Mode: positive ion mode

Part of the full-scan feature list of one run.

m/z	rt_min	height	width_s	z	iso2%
727.510	16.43	4.3e1	13	-	-
745.586	16.44	7.9e1	5	1	-
295.262	16.45	1.0e2	5	-	-
700.563	16.46	2.0e2	6	1	-
597.492	16.46	1.1e2	15	1	-
705.521	16.46	7.0e1	5	1	-
381.352	16.46	4.4e1	9	-	-
705.510	16.46	6.9e1	8	1	-
721.477	16.46	4.3e1	4	-	-
1214.605	16.47	9.6e1	4	1	-
672.278	16.47	5.7e1	4	-	-
808.565	16.47	4.3e1	6	-	-
661.496	16.48	6.4e1	4	-	-
645.259	16.48	6.2e1	4	-	-
149.024	16.48	5.1e1	13	-	-
108.908	16.49	9.7e1	36	-	-
726.512	16.50	7.7e1	11	-	-
701.295	16.50	4.1e1	3	-	-
656.536	16.51	1.8e2	5	1	-
578.261	16.51	5.0e1	4	-	-
578.252	16.52	6.3e1	5	-	-
612.506	16.53	1.7e2	6	1	-
612.512	16.54	1.5e2	4	-	-
617.465	16.54	5.9e1	5	-	-
638.297	16.54	5.6e1	9	-	-
181.123	16.54	4.3e1	6	-	-
435.152	16.55	5.3e1	9	-	-
568.482	16.56	1.5e2	5	1	-
762.524	16.56	6.4e1	4	1	-
671.262	16.56	4.3e1	4	-	-
653.294	16.57	8.0e1	8	-	-
573.442	16.57	5.6e1	5	-	-
667.211	16.57	7.7e1	3	-	-
102.078	16.57	7.3e1	5	-	-
669.220	16.57	5.9e1	4	-	-
524.455	16.58	1.0e2	4	1	-
637.299	16.58	9.4e1	5	-	-
529.405	16.58	6.0e1	6	-	-
437.151	16.58	5.8e1	5	-	-
691.352	16.59	6.4e1	3	-	-
668.207	16.59	5.4e1	4	-	-
480.432	16.61	5.6e1	6	1	-
485.382	16.61	5.3e1	4	-	-
106.908	16.62	9.2e1	35	-	-
377.220	16.64	1.1e2	6	-	-
571.443	16.65	1.0e2	4	1	-
142.098	16.65	5.1e1	44	-	-
279.159	16.66	1.7e2	6	1	-
750.521	16.66	9.9e1	5	1	20
261.148	16.66	4.6e1	3	-	-
167.034	16.67	9.6e1	4	-	-
655.286	16.68	5.1e1	5	-	-
259.190	16.68	7.9e1	5	-	-
639.294	16.68	6.3e1	4	1	-
129.055	16.68	5.3e1	6	-	-
637.305	16.72	7.6e1	3	-	-
431.354	16.75	6.6e1	8	-	-
639.286	16.79	6.1e1	12	-	-
621.267	16.82	6.1e1	5	-	-
445.369	16.82	4.9e1	8	-	-
691.349	16.84	4.7e1	4	-	-
651.287	16.84	4.2e1	15	-	-
738.519	16.87	1.2e2	4	-	-
559.441	16.88	6.1e1	2	-	-
589.489	16.90	7.0e1	3	1	-
610.196	16.91	9.5e1	4	1	-
738.487	16.93	2.2e2	2	-	-
658.425	16.93	1.1e2	2	-	-
541.392	16.94	1.4e2	8	-	-
698.459	16.94	9.8e1	4	-	-
771.500	16.94	6.4e1	6	-	-
659.415	16.94	5.3e1	3	-	-
462.331	16.95	4.6e1	8	-	-
848.585	16.95	8.3e1	5	-	-
747.512	16.95	8.3e1	5	-	-
856.416	16.96	1.7e2	7	-	-
778.553	16.96	8.3e1	5	1	-
515.375	16.96	5.4e1	6	-	-
337.272	16.96	5.2e1	6	-	-
475.340	16.96	4.8e1	5	-	-
605.373	16.96	4.5e1	5	-	-
693.373	16.97	1.9e2	4	1	-
831.572	16.97	8.8e1	4	-	-
826.553	16.97	8.7e1	4	1	-
847.581	16.97	8.6e1	3	-	-
233.190	16.98	5.2e1	6	-	-
854.415	16.99	1.8e2	7	-	-
788.531	16.99	1.4e2	5	1	-
1084.857	16.99	6.7e1	4	1	-
857.425	16.99	6.4e1	6	-	-
583.435	16.99	6.0e1	5	-	-
926.596	16.99	4.8e1	4	-	-
786.472	17.00	1.4e2	8	1	-
501.360	17.00	1.3e2	9	-	-
461.326	17.00	1.1e2	8	-	-
810.543	17.00	8.9e1	8	1	-
340.350	17.01	1.6e2	4	-	-
321.313	17.01	5.9e1	5	-	-
767.541	17.02	7.1e1	3	-	-
703.427	17.02	5.5e1	5	-	-
772.492	17.02	5.1e1	5	1	-
698.452	17.03	1.5e2	4	1	-
658.419	17.03	1.1e2	5	1	-
720.421	17.03	8.7e1	4	-	-
760.441	17.03	6.6e1	5	1	-
743.442	17.03	5.6e1	3	-	-
800.490	17.03	4.4e1	5	1	-
952.612	17.04	9.8e1	6	1	-
536.173	17.04	7.3e1	5	-	-
732.461	17.04	4.3e1	5	-	-
719.404	17.04	4.3e1	3	-	-
610.187	17.05	7.4e1	5	1	50
102.079	17.06	7.6e1	7	-	-
517.301	17.10	1.5e2	7	1	91
615.495	17.12	1.1e2	11	1	-
928.577	17.12	1.0e2	21	1	-
569.425	17.12	7.0e1	17	-	-
489.360	17.12	5.6e1	4	1	-
529.392	17.13	8.3e1	15	1	29
569.432	17.13	6.8e1	7	-	-
976.552	17.13	6.0e1	5	-	-
956.633	17.14	1.6e2	13	-	-
609.300	17.14	9.6e1	9	-	-
554.518	17.14	6.4e1	5	1	-
853.435	17.14	6.2e1	4	-	-
709.489	17.14	5.7e1	10	1	-
961.590	17.14	4.2e1	11	-	-
959.581	17.15	1.9e2	12	-	-
391.286	17.15	1.2e2	11	-	-
726.506	17.15	7.7e1	6	1	-
1043.498	17.15	5.7e1	12	-	-
142.099	17.15	5.5e1	4	-	-
651.292	17.15	5.0e1	6	-	-
597.492	17.16	1.0e2	7	-	-
102.075	17.16	8.8e1	16	-	-
267.267	17.16	8.7e1	5	1	-
445.362	17.16	5.9e1	8	-	-
291.303	17.16	5.3e1	3	2	-
111.118	17.17	8.1e1	4	-	-
142.097	17.17	5.6e1	13	-	-
639.292	17.17	4.4e1	13	-	-
419.316	17.17	1.1e2	6	1	-
595.475	17.17	7.9e1	11	-	-
409.385	17.17	5.5e1	4	-	-
960.584	17.18	1.0e2	12	-	-
598.490	17.18	5.6e1	4	-	-
975.555	17.19	1.2e2	15	1	34
929.578	17.21	5.5e1	15	-	-
770.574	17.23	6.9e1	4	-	-
770.590	17.24	6.5e1	6	-	-
108.907	17.25	9.8e1	40	-	-
190.961	17.26	4.5e1	15	-	-
888.542	17.27	6.9e1	22	-	-
570.434	17.27	4.4e1	5	-	-
106.908	17.28	9.7e1	48	-	-
327.251	17.28	5.3e1	5	-	-
182.190	17.28	4.4e1	20	-	-
889.541	17.29	4.9e1	14	-	-
848.508	17.33	6.5e1	19	-	-
188.960	17.34	4.7e1	16	-	-
904.697	17.37	4.3e1	4	-	-
764.546	17.38	1.2e2	8	1	-
763.528	17.38	7.9e1	6	-	-
664.459	17.38	6.6e1	5	-	-
391.283	17.38	4.5e1	4	-	-
763.517	17.39	6.8e1	8	-	-
860.677	17.39	5.6e1	5	1	-
959.568	17.40	5.6e1	5	-	-
816.642	17.41	5.9e1	5	-	-
771.511	17.43	2.0e2	2	1	-
787.483	17.43	1.6e2	4	1	-
855.428	17.43	1.3e2	4	1	100
740.497	17.43	1.0e2	4	1	-
698.458	17.43	9.5e1	5	-	-
660.430	17.43	6.3e1	3	-	-
772.624	17.43	5.9e1	3	-	-
722.439	17.43	5.6e1	3	-	-
463.339	17.43	4.9e1	2	-	-
309.240	17.44	1.5e2	3	1	-
569.449	17.44	1.4e2	3	-	-
698.449	17.44	9.1e1	5	1	-
700.470	17.44	7.5e1	3	-	-
658.423	17.44	5.8e1	4	-	-
501.358	17.44	5.6e1	4	-	-
503.369	17.44	5.5e1	7	-	-
609.296	17.44	4.2e1	15	-	-
720.419	17.45	5.5e1	2	-	-
307.224	17.45	4.4e1	4	-	-
621.279	17.45	4.3e1	5	-	-
813.497	17.48	2.1e2	4	1	-
748.461	17.48	6.4e1	3	-	-
597.489	17.48	6.1e1	7	-	-
102.074	17.48	4.8e1	17	-	-
595.475	17.49	1.9e2	4	1	-
569.427	17.49	1.4e2	5	-	-
820.598	17.49	1.4e2	4	1	-
529.392	17.49	1.3e2	6	-	-
489.359	17.49	1.3e2	6	1	-
818.580	17.49	1.2e2	3	-	-
726.488	17.50	1.3e2	8	1	-
633.404	17.50	5.9e1	5	1	-
757.532	17.50	5.7e1	4	-	-
727.482	17.50	7.1e1	7	-	-
828.521	17.50	4.3e1	4	-	-
748.453	17.51	7.8e1	5	-	-
687.453	17.51	4.2e1	6	-	-
391.283	17.56	4.1e1	8	-	-
236.965	17.56	4.5e1	6	-	-
848.505	17.57	5.2e1	9	-	-
190.960	17.57	5.1e1	4	-	-
182.191	17.58	9.9e1	5	-	-
335.263	17.58	7.2e1	4	-	-
103.958	17.60	7.4e1	14	-	-
112.089	17.60	4.2e1	5	-	-
146.981	17.61	4.6e1	12	-	-
102.090	17.65	9.3e1	8	-	-
888.542	17.65	4.0e1	15	-	-
606.288	17.67	1.0e2	16	-	-
792.572	17.67	4.1e1	7	-	-
677.383	17.74	4.2e1	4	-	-
570.504	17.75	4.7e1	8	-	-
108.908	17.76	7.5e1	9	-	-
684.214	17.77	6.1e1	4	-	-
236.966	17.78	4.1e1	9	-	-
709.488	17.81	1.6e2	4	-	-
907.478	17.81	1.5e2	2	-	-
879.459	17.81	1.4e2	3	-	-
877.453	17.81	1.4e2	2	-	-
100.962	17.82	2.1e2	5	-	-
549.211	17.82	1.6e2	2	-	-
395.735	17.82	1.5e2	2	-	-
273.897	17.82	1.4e2	3	-	-
111.522	17.82	1.4e2	5	-	-
758.564	17.82	1.2e2	3	-	-
550.709	17.82	9.8e1	2	-	-
112.519	17.82	9.4e1	4	-	-
275.897	17.82	7.9e1	3	-	-
102.509	17.82	7.5e1	4	-	-
916.471	17.82	5.1e1	3	-	-
675.304	17.82	4.4e1	3	-	-
274.900	17.83	2.0e2	3	-	-
103.963	17.83	1.8e2	2	-	-
119.963	17.83	1.3e2	4	-	-
135.974	17.83	1.3e2	4	-	-
118.963	17.83	8.8e1	4	-	-
281.862	17.83	8.2e1	7	-	-
161.971	17.83	4.7e1	3	-	-
100.014	17.83	2.1e2	8	-	-
267.896	17.83	1.8e2	4	-	-
313.903	17.83	1.4e2	5	-	-
248.869	17.83	1.2e2	4	-	-
195.995	17.83	8.7e1	8	-	-
573.487	17.83	6.3e1	2	-	-
223.991	17.84	1.4e2	7	-	-
155.971	17.84	1.1e2	8	-	-
146.984	17.84	1.1e2	7	-	-
153.962	17.84	1.0e2	6	-	-
496.250	17.84	9.6e1	6	-	-
110.979	17.84	9.2e1	9	-	-
178.993	17.85	1.9e2	8	-	-
108.964	17.85	1.8e2	8	-	-
223.989	17.85	1.5e2	3	-	-
124.966	17.85	8.9e1	5	-	-
109.970	17.85	8.7e1	8	-	-
105.959	17.85	6.8e1	8	-	-
341.896	17.85	5.7e1	3	-	-
179.994	17.85	4.4e1	5	-	-
149.991	17.86	1.3e2	6	-	-
126.971	17.86	1.1e2	11	-	-
268.900	17.86	4.5e1	4	-	-
239.901	17.87	4.9e1	6	-	-
172.958	17.88	1.9e2	3	-	-
135.929	17.88	1.8e2	3	-	-
176.955	17.88	1.4e2	3	-	-
201.980	17.89	8.5e1	3	-	-
160.952	17.89	5.3e1	3	-	-
158.006	17.89	6.0e1	8	-	-
241.885	17.89	5.9e1	11	-	-
277.863	17.92	6.8e1	16	-	-
245.864	17.92	5.6e1	5	-	-
291.881	17.92	5.0e1	10	-	-
260.882	17.92	4.6e1	5	-	-
271.890	17.93	6.1e1	10	-	-
100.962	17.93	5.8e1	5	-	-
110.019	17.94	1.2e2	9	-	-
303.882	17.94	5.0e1	3	-	-
294.870	17.94	5.0e1	4	-	-
155.974	17.94	6.0e1	4	-	-
225.891	17.94	5.1e1	7	-	-
146.980	17.94	4.3e1	6	-	-
330.795	17.94	4.2e1	5	-	-
147.938	17.96	1.1e2	19	-	-
248.864	17.96	9.3e1	15	-	-
122.968	17.96	5.8e1	9	-	-
365.792	17.96	5.6e1	14	-	-
265.869	17.96	4.6e1	5	-	-
260.890	17.96	4.1e1	5	-	-
263.870	17.97	9.8e1	8	-	-
149.938	17.97	8.8e1	15	-	-
131.976	17.97	5.6e1	20	-	-
142.963	17.98	1.7e2	48	-	-
112.960	17.98	1.5e2	13	-	-
244.871	17.98	8.9e1	4	-	-
363.788	17.98	8.6e1	11	-	-
149.936	17.98	7.5e1	24	-	-
114.281	17.98	6.0e1	9	-	-
247.866	17.98	5.5e1	11	-	-
275.884	17.98	5.3e1	6	-	-
158.004	17.98	4.4e1	4	-	-
110.957	17.98	4.3e1	5	-	-
139.965	17.99	1.4e2	23	-	-
408.781	17.99	8.6e1	16	-	-
126.969	17.99	6.5e1	11	-	-
136.462	17.99	4.4e1	11	-	-
380.838	17.99	4.5e1	6	-	-
408.785	18.00	8.8e1	7	-	-
156.970	18.00	7.0e1	4	-	-
303.875	18.00	6.2e1	6	-	-
318.796	18.00	5.3e1	6	-	-
111.971	18.01	1.8e2	17	-	-
479.697	18.02	4.6e1	5	-	-
443.766	18.02	4.3e1	4	-	-
481.704	18.03	5.9e1	6	-	-
483.709	18.03	4.3e1	4	-	-
474.692	18.03	4.1e1	15	-	-
130.968	18.04	1.8e2	21	-	-
159.970	18.04	1.3e2	38	-	-
302.864	18.04	9.7e1	9	-	-
244.870	18.04	8.6e1	14	-	-
480.696	18.04	7.3e1	8	-	-
294.877	18.04	6.2e1	21	-	-
300.881	18.05	1.2e2	17	-	-
298.872	18.05	9.5e1	4	-	-
303.870	18.05	7.0e1	5	-	-
478.685	18.05	5.5e1	4	-	-
446.768	18.05	4.4e1	3	-	-
300.872	18.06	1.2e2	9	-	-
405.757	18.08	6.6e1	11	-	-
297.880	18.08	5.6e1	7	-	-
259.858	18.09	2.1e2	21	-	-
253.856	18.09	1.2e2	25	1	75
402.752	18.09	7.1e1	10	-	-
299.877	18.09	6.6e1	7	-	-
545.657	18.09	4.6e1	3	-	-
453.783	18.09	4.5e1	5	-	-
397.753	18.09	4.1e1	7	-	-
257.855	18.10	1.5e2	20	-	-
404.761	18.10	8.8e1	8	-	-
399.753	18.10	6.7e1	13	-	-
406.767	18.10	5.1e1	7	-	-
247.862	18.10	4.9e1	8	-	-
145.930	18.10	4.6e1	5	-	-
142.994	18.10	4.2e1	5	-	-
261.861	18.10	1.0e2	8	-	-
301.858	18.10	5.4e1	5	-	-
489.744	18.10	4.7e1	3	-	-
186.958	18.11	2.0e2	9	-	-
261.857	18.11	9.7e1	5	-	-
297.874	18.11	4.9e1	5	-	-
253.853	18.12	1.0e2	4	-	-
296.876	18.12	5.4e1	14	-	-
398.754	18.12	4.5e1	11	-	-
446.761	18.13	4.4e1	11	-	-
256.857	18.14	1.3e2	14	-	-
403.751	18.14	7.8e1	10	-	-
439.773	18.14	4.3e1	5	-	-
404.755	18.15	6.2e1	7	-	-
378.840	18.15	6.0e1	11	-	-
448.772	18.15	4.1e1	5	-	-
400.753	18.16	5.2e1	10	-	-
480.690	18.16	4.3e1	4	-	-
399.747	18.16	5.8e1	9	-	-
388.841	18.17	6.2e1	7	-	-
442.762	18.17	4.2e1	7	-	-
261.856	18.18	8.5e1	4	-	-
291.876	18.18	4.7e1	5	-	-
382.841	18.19	1.0e2	9	-	-
402.749	18.19	6.6e1	14	-	-
443.766	18.19	5.5e1	5	-	-
182.984	18.21	1.5e2	4	-	-
381.841	18.21	7.9e1	24	-	-
255.857	18.21	6.3e1	9	-	-
289.886	18.21	5.0e1	4	-	-
343.814	18.22	4.2e1	7	-	-
339.821	18.23	6.0e1	10	-	-
380.842	18.24	1.1e2	16	-	-
386.841	18.24	9.1e1	13	1	-
297.874	18.24	5.2e1	5	-	-
377.839	18.25	5.0e1	5	-	-
154.967	18.26	1.0e2	5	-	-
403.752	18.26	7.6e1	6	-	-
261.861	18.26	6.8e1	4	-	-
300.868	18.27	9.0e1	3	-	-
386.843	18.27	9.0e1	19	-	-
145.931	18.27	5.2e1	4	-	-
289.890	18.27	4.9e1	4	-	-
342.810	18.27	4.4e1	8	-	-
297.882	18.27	4.1e1	6	-	-
378.843	18.27	5.5e1	5	-	-
137.965	18.27	5.1e1	10	-	-
